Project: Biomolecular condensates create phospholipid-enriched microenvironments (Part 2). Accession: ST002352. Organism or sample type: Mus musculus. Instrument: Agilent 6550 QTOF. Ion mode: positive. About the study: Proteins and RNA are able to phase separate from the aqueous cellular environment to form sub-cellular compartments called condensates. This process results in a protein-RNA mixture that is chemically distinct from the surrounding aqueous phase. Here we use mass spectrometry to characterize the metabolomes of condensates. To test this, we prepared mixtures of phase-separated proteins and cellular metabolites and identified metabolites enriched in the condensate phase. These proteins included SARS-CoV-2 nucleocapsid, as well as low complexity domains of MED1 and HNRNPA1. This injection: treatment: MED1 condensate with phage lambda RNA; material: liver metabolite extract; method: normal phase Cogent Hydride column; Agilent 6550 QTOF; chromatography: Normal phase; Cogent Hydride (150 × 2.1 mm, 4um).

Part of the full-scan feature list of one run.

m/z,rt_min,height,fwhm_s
391.2,0.58,4.4e4,5
391.3,0.60,2.1e5,9
371.3,0.60,1.5e5,4
679.1,0.60,1.3e5,5
129.1,0.60,9.4e4,7
149.0,0.60,7.5e4,17
978.1,0.60,7.4e4,4
342.0,0.60,7.1e4,8
187.1,0.60,6.7e4,6
691.0,0.60,6.6e4,5
1007.1,0.60,4.5e4,4
363.3,0.60,4.0e4,4
325.3,0.60,3.9e4,4
293.1,0.61,7.7e6,41
317.1,0.61,1.2e6,8
346.0,0.61,4.8e5,9
419.1,0.61,3.0e5,15
650.1,0.61,2.8e5,5
609.1,0.61,2.3e5,16
89.1,0.61,1.9e5,3
662.1,0.61,1.6e5,5
235.1,0.61,1.3e5,18
638.1,0.61,1.2e5,17
160.1,0.61,8.7e4,41
451.1,0.61,8.0e4,14
433.1,0.61,7.4e4,16
297.3,0.61,6.8e4,4
283.2,0.61,6.3e4,6
954.1,0.61,5.6e4,15
925.2,0.61,5.2e4,11
271.2,0.61,5.1e4,3
355.0,0.61,5.0e4,13
110.1,0.61,4.7e4,16
437.1,0.61,4.0e4,9
344.0,0.61,3.9e4,7
966.2,0.61,3.8e4,4
339.3,0.61,3.7e4,6
292.1,0.63,1.8e5,5
269.2,0.63,9.4e4,11
269.2,0.63,7.2e4,5
